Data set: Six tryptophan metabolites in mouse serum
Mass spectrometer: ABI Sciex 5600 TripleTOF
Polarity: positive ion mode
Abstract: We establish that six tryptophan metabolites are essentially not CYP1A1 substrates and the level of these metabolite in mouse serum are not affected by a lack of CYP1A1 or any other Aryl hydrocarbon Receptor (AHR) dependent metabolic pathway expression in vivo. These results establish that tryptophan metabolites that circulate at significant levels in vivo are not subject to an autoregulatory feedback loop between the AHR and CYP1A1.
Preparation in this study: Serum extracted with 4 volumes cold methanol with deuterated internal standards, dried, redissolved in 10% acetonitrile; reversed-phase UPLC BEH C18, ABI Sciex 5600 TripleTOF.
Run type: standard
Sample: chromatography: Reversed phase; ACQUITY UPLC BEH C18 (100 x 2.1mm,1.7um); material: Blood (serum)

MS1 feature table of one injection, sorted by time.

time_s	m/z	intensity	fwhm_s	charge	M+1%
285	161.0105	4.5e1	28	-	-
285	74.0589	4.4e1	31	-	-
285	127.0403	4.4e1	13	-	-
288	130.1584	2.3e2	13	-	-
288	392.2880	1.6e2	70	-	-
288	280.0967	1.3e2	21	-	-
288	332.2796	1.2e2	21	-	-
288	115.9424	1.0e2	16	-	-
288	228.0861	8.6e1	18	-	-
288	125.0595	8.1e1	13	-	-
288	88.0753	7.4e1	21	-	-
288	140.9911	6.4e1	49	-	-
288	135.9236	5.5e1	36	-	-
288	276.1200	5.3e1	28	-	-
288	85.9403	5.0e1	85	-	-
290	205.0842	7.1e1	34	-	-
290	148.9315	4.9e1	39	-	-
290	118.9392	4.8e1	36	-	-
293	275.1610	6.8e1	52	-	-
293	273.1670	4.5e1	36	-	-
293	90.5063	4.2e1	36	-	-
293	131.1174	3.8e1	67	-	-
293	180.1001	2.7e1	16	-	-
293	377.0904	2.5e1	23	-	-
295	371.0999	6.3e1	18	-	-
298	76.4861	3.8e1	31	-	-
298	97.9992	3.5e1	36	-	-
301	215.0890	9.4e1	28	-	-
301	182.9843	6.5e1	23	-	-
301	263.8991	6.3e1	28	-	-
301	342.0968	5.0e1	31	-	-
301	152.0690	3.5e1	16	-	-
301	146.9359	2.9e1	28	-	-
303	171.9918	1.3e2	10	-	-
303	297.0817	1.2e2	18	-	-
303	414.2694	7.8e1	73	-	-
303	125.9857	6.6e1	23	-	-
303	127.0741	6.0e1	18	-	-
303	155.1075	4.8e1	21	-	-
303	171.1478	3.8e1	26	-	-
